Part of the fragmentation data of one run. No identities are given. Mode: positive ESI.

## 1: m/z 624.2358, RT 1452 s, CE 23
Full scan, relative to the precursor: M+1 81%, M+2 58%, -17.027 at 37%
{"mass": [85.9987, 103.0949, 170.9059, 202.0895, 207.1161, 234.0413, 238.1422, 244.9304, 306.2903, 349.3769, 372.1247, 424.8452], "height": [58, 54, 61, 100, 69, 71, 62, 61, 55, 73, 54, 53]}

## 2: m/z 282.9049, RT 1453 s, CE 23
{"mass": [160.1726, 228.9701, 274.0080], "height": [85, 100, 92]}

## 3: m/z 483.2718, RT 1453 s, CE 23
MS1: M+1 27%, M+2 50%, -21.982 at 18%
{"mass": [73.9422, 207.0903, 311.3467, 334.9078, 399.8789], "height": [94, 93, 87, 100, 90]}

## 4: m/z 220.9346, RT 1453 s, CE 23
{"mass": [77.0765, 90.9768, 181.8708, 185.2207, 192.0569], "height": [14, 100, 16, 15, 17]}

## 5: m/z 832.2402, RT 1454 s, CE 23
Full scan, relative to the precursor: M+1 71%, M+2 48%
{"mass": [107.9668, 129.9508, 173.8998, 202.0894, 221.0854, 223.1747, 225.0430, 239.0965, 281.0514, 299.0619, 355.0698, 359.0294, 395.1451, 415.0363, 429.0895, 503.1072, 564.3502, 624.3479], "height": [10, 9, 10, 19, 11, 12, 11, 16, 14, 28, 100, 14, 9, 16, 20, 11, 10, 14]}

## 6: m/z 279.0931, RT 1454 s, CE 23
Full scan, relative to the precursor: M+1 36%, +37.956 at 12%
{"mass": [90.0968, 109.9895, 111.1362, 228.9637, 279.0933], "height": [5, 6, 5, 11, 100]}

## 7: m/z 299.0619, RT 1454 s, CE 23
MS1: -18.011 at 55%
{"mass": [56.0166, 107.1210, 117.8431, 129.0820, 137.9367, 149.1733, 168.9223, 197.9110, 213.0011, 228.9654, 252.0342], "height": [39, 39, 48, 46, 42, 42, 44, 52, 45, 100, 43]}

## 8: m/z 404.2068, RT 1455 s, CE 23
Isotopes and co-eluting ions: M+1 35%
{"mass": [88.9782, 139.0810, 202.0879, 332.8084, 336.9328, 354.9429], "height": [64, 46, 50, 100, 44, 55]}

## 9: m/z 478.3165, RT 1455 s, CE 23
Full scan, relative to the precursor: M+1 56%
{"mass": [55.0227, 89.5139, 92.1623, 93.5910, 116.6795, 129.6655, 167.9109, 436.3293], "height": [70, 89, 80, 83, 100, 81, 80, 92]}

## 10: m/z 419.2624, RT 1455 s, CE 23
{"mass": [119.1556, 119.9101, 131.1450, 178.8907, 202.0895, 228.9630, 301.8497, 346.9879], "height": [20, 21, 20, 20, 41, 100, 20, 21]}

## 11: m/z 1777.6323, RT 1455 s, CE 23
{"mass": [173.9842, 178.6022, 224.3603, 228.9727, 701.5617, 731.6835, 734.3965, 970.7081, 1412.4932, 1658.3119], "height": [43, 46, 49, 100, 44, 49, 47, 49, 47, 48]}

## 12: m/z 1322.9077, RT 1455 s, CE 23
{"mass": [142.0948, 202.0894, 229.7986, 243.2935, 415.9239, 622.4655, 1126.0083, 1269.6625], "height": [61, 100, 84, 77, 75, 76, 68, 74]}

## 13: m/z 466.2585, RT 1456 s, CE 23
{"mass": [58.9131, 88.9783, 101.8959, 121.0441, 126.1505, 190.7802, 202.0896, 279.0659], "height": [46, 48, 47, 46, 46, 44, 100, 46]}

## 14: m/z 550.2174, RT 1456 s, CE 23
{"mass": [71.9916, 129.9847, 143.0763, 277.2393, 374.0199], "height": [89, 87, 78, 86, 100]}

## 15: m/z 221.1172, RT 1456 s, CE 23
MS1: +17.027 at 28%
{"mass": [90.9766, 93.0466, 154.1103, 183.2195, 221.1171], "height": [24, 4, 5, 5, 100]}

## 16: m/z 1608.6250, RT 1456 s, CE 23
{"mass": [173.5344, 184.7661, 214.5418, 223.8894, 228.9643, 329.3326, 410.3792, 491.0587, 690.6696, 735.9503], "height": [24, 22, 26, 24, 100, 30, 25, 25, 27, 29]}

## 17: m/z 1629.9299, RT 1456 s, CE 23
{"mass": [161.0795, 187.5332, 228.9643, 293.0125, 293.5956, 723.7354, 889.6791, 1000.2902, 1179.4714, 1600.3644], "height": [44, 43, 100, 39, 45, 43, 41, 48, 46, 48]}

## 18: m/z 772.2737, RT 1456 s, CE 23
{"mass": [80.9480, 82.0455, 83.0809, 404.7086, 508.1517, 552.1686], "height": [100, 85, 75, 74, 75, 80]}

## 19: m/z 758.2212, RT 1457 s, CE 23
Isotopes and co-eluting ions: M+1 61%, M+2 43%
{"mass": [107.9662, 134.0648, 149.0448, 167.0558, 173.9758, 221.0848, 225.0434, 239.0956, 281.0511, 291.6993, 295.1028, 299.0620, 321.0294, 341.0171, 355.0696, 359.0286, 369.1216, 415.0356, 429.0889, 493.3460, 503.1075, 758.2225], "height": [5, 5, 15, 8, 5, 18, 16, 22, 30, 6, 13, 100, 6, 14, 42, 38, 6, 43, 75, 6, 67, 10]}

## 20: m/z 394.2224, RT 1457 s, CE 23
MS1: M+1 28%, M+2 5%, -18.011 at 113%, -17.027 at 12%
{"mass": [62.0730, 139.0816, 228.9613, 228.9763, 242.2920, 246.3045, 326.2114, 342.2948], "height": [26, 27, 100, 52, 28, 27, 28, 31]}

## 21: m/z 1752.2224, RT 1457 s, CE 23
{"mass": [186.0448, 202.0892, 226.6591, 357.1707, 385.2880, 475.8337, 544.7313, 977.7885], "height": [55, 100, 50, 45, 51, 46, 51, 51]}

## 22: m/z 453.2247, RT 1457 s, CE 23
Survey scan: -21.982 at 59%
{"mass": [70.9276, 84.9817, 97.0613, 107.1174, 116.9889, 202.0896, 210.0636, 228.9614, 228.9738, 294.3173, 366.8329, 442.2141, 453.2253], "height": [13, 13, 13, 15, 12, 29, 15, 16, 16, 14, 13, 14, 100]}

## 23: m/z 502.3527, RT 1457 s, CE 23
{"mass": [105.0121, 111.8551, 117.0400, 136.1588, 299.0618, 415.0378, 456.1093], "height": [53, 58, 57, 57, 90, 100, 58]}

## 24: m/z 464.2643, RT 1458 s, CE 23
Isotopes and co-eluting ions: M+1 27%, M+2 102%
{"mass": [83.0075, 98.9130, 123.8822, 133.1415, 201.0977, 228.9643, 263.8356, 377.1356], "height": [70, 69, 64, 61, 69, 100, 62, 65]}

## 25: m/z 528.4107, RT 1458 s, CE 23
{"mass": [64.9513, 85.9532, 110.0241, 134.0194, 259.2003, 303.0663, 306.3458], "height": [92, 100, 91, 85, 86, 89, 96]}

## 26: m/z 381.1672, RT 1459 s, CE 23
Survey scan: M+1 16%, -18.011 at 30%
{"mass": [50.9338, 50.9354, 58.9041, 93.9442, 342.7617, 381.1674], "height": [5, 5, 5, 6, 5, 100]}

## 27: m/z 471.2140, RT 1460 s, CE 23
{"mass": [71.9163, 126.0092, 131.9065, 205.1880, 228.9590, 228.9744, 327.3641, 471.2121], "height": [21, 21, 24, 21, 68, 49, 22, 100]}

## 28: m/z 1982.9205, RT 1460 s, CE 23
{"mass": [189.3831, 202.0779, 323.6938, 547.0392, 589.5743, 1410.9037], "height": [22, 100, 21, 27, 27, 22]}

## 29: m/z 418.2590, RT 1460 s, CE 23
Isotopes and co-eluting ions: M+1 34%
{"mass": [69.0943, 86.8662, 94.0454, 202.0775, 268.8413, 326.3586], "height": [17, 16, 15, 100, 16, 19]}

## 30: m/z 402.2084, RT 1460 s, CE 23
{"mass": [62.9397, 80.9146, 98.8667, 179.8060, 202.0780, 204.0267, 228.9664, 256.1012, 283.1860], "height": [14, 13, 16, 17, 100, 14, 81, 14, 14]}

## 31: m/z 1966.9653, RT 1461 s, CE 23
{"mass": [191.8867, 192.5496, 202.0670, 202.0776, 228.4700, 228.9575, 228.9723, 230.3022, 280.2145, 302.2692, 336.0137, 356.2899, 413.0832, 418.4151, 464.6571, 713.8124, 935.2068, 1512.6949], "height": [19, 21, 20, 100, 17, 32, 57, 21, 26, 21, 19, 19, 23, 23, 21, 19, 23, 20]}

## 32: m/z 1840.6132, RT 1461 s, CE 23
{"mass": [190.9574, 202.0773, 203.0823, 530.9723, 1498.6689], "height": [28, 100, 26, 20, 24]}

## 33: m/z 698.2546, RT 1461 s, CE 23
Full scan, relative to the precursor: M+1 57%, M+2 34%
{"mass": [171.8962, 202.0777, 221.0842, 295.1038, 385.1754, 456.1042], "height": [18, 100, 20, 17, 15, 17]}

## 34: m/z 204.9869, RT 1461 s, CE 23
{"mass": [76.8726, 88.9782, 107.0717, 140.0676, 198.2243, 202.0781, 203.0834, 204.9874], "height": [13, 34, 13, 14, 15, 84, 14, 100]}

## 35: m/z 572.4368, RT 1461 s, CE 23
{"mass": [76.4270, 88.0174, 92.4586, 98.8462, 99.6863, 103.4359, 109.3091, 115.4725, 123.7091, 139.5543, 202.0782, 252.5794, 318.5394, 467.1195], "height": [25, 21, 23, 23, 19, 23, 19, 22, 24, 23, 100, 25, 23, 21]}

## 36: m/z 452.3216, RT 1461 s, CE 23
{"mass": [56.2670, 75.6461, 88.9782, 95.3925, 100.1927, 108.9464, 120.7078, 127.7133, 202.0780, 232.4885], "height": [25, 27, 28, 26, 24, 27, 30, 30, 100, 25]}

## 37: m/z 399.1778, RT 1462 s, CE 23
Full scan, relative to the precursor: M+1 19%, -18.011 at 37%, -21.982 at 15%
{"mass": [73.8814, 103.9142, 182.1081, 202.0784, 203.0812, 232.2184, 267.8532, 375.3820, 399.1778], "height": [2, 2, 2, 12, 3, 2, 3, 2, 100]}

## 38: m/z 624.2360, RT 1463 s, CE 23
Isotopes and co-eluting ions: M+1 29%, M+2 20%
{"mass": [95.1267, 128.3813, 220.5349, 572.4077], "height": [85, 84, 100, 95]}

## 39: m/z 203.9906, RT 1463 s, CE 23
{"mass": [192.0694, 203.9905], "height": [22, 100]}

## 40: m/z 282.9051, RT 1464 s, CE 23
{"mass": [51.9127, 51.9547, 54.9068, 138.0018, 183.2111, 201.1720, 202.0895, 210.9532, 242.2543, 268.9201, 274.7426], "height": [53, 62, 51, 55, 54, 49, 100, 56, 54, 56, 54]}

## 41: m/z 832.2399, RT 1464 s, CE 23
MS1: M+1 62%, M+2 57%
{"mass": [96.9573, 107.9668, 199.2183, 221.0848, 228.9592, 239.0948, 281.0515, 299.0621, 355.0700, 415.0357, 429.0878], "height": [7, 11, 9, 19, 10, 15, 15, 36, 100, 13, 10]}

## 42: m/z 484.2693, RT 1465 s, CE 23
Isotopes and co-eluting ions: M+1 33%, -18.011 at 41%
{"mass": [53.8999, 54.9322, 60.9392, 80.9169, 173.2249, 228.9644, 484.2755], "height": [25, 23, 25, 25, 25, 34, 100]}

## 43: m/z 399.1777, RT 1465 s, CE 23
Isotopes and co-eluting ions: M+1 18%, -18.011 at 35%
{"mass": [52.8049, 62.0664, 64.6394, 65.8350, 67.1171, 148.4637, 238.3686, 264.1761, 292.5192, 306.6828], "height": [100, 83, 88, 92, 85, 85, 97, 83, 82, 83]}

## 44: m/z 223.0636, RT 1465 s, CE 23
{"mass": [53.9760, 122.0900, 223.0633], "height": [17, 15, 100]}

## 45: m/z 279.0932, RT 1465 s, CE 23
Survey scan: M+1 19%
{"mass": [228.9604, 236.8585, 279.0930], "height": [7, 6, 100]}

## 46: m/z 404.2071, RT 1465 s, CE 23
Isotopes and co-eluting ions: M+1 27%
{"mass": [106.9058, 196.2161, 225.2591, 228.9664], "height": [58, 74, 58, 100]}

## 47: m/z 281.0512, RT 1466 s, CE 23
{"mass": [115.9152, 188.1671, 227.8387, 281.0512], "height": [37, 31, 39, 100]}

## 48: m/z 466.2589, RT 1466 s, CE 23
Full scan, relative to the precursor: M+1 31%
{"mass": [57.0149, 155.9557, 161.8624, 172.9790, 228.9702, 315.6960, 378.3120, 389.8621], "height": [20, 20, 21, 24, 100, 24, 19, 24]}

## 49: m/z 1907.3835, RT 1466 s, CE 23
{"mass": [202.0895, 228.9659, 233.9591, 569.1354, 657.5076, 670.3043, 873.9077], "height": [41, 100, 20, 22, 23, 20, 25]}

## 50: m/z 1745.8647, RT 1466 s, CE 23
{"mass": [152.2553, 164.2397, 169.2774, 177.7899, 214.5229, 221.7155, 244.8299, 302.6292, 338.4478, 385.0338, 555.6752, 624.5984, 1374.1887], "height": [74, 67, 78, 69, 81, 78, 85, 87, 77, 79, 84, 78, 100]}

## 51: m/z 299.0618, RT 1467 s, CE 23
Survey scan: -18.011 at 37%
{"mass": [78.8759, 156.1004, 225.1269, 233.0465], "height": [80, 76, 100, 76]}

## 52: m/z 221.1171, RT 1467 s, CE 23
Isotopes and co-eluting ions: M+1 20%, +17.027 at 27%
{"mass": [51.9906, 72.8960, 85.0285, 90.9768, 97.0433, 117.9813, 221.1171], "height": [5, 5, 5, 19, 4, 4, 100]}

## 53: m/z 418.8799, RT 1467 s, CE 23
{"mass": [54.0515, 141.1399, 151.9911, 151.9988, 157.8397, 166.0511, 168.7893], "height": [92, 84, 100, 94, 82, 94, 89]}

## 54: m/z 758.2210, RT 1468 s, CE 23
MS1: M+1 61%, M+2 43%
{"mass": [80.9479, 138.8692, 149.0449, 167.0557, 202.0893, 221.0839, 225.0428, 228.9671, 239.0954, 281.0510, 295.1031, 299.0620, 299.0820, 341.0190, 355.0699, 359.0283, 369.1225, 415.0347, 429.0884, 503.1074, 667.6781, 758.2223], "height": [7, 6, 14, 14, 8, 12, 8, 7, 13, 39, 7, 100, 8, 6, 35, 38, 8, 34, 62, 44, 6, 10]}

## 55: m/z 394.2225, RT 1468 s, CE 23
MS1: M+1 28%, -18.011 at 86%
{"mass": [50.0731, 52.8789, 57.7112, 68.6656, 69.3314, 76.6154, 140.6942, 153.4032, 157.3959, 162.6257, 313.3473, 333.1197], "height": [94, 83, 87, 87, 91, 100, 91, 83, 97, 87, 88, 89]}

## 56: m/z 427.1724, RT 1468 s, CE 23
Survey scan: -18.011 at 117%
{"mass": [56.0173, 147.8175, 168.0686, 190.7927, 193.8953, 228.9691, 251.2288, 367.8868, 427.1726], "height": [21, 20, 23, 20, 22, 29, 20, 23, 100]}

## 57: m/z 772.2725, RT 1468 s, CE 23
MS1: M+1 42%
{"mass": [104.0631, 107.9674, 114.0662, 114.8394, 199.1958, 228.9662, 305.7538, 428.3951, 581.5821, 733.7411, 736.8531], "height": [17, 17, 16, 18, 18, 100, 17, 17, 21, 15, 18]}

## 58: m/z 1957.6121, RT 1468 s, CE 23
{"mass": [202.0893, 209.9179, 219.6194, 335.5522, 340.8048, 493.4778, 680.2903, 1019.8526, 1453.2942], "height": [100, 53, 48, 63, 55, 52, 58, 63, 67]}

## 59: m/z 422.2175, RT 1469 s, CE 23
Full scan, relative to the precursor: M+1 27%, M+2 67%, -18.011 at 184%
{"mass": [54.8084, 70.1538, 84.6555, 120.3958, 125.5535, 132.6602, 135.2260, 172.1959, 213.1855, 228.9652], "height": [64, 62, 66, 61, 72, 71, 62, 64, 67, 100]}

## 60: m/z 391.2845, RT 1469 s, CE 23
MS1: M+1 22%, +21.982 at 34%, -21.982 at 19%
{"mass": [97.9317, 276.6992, 297.1626, 317.9366, 320.1780], "height": [87, 83, 100, 80, 79]}

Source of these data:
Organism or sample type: Homo sapiens
MS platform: Thermo Orbitrap Exploris 240
Strain: HFF-hTERT fibroblasts
Material: cultured fibroblast cells
Time: 48 hours post infection
Treatment: mock infection
Run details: infection status: Uninfected; sample source: Primary human fibroblast cells (HFF)
Study: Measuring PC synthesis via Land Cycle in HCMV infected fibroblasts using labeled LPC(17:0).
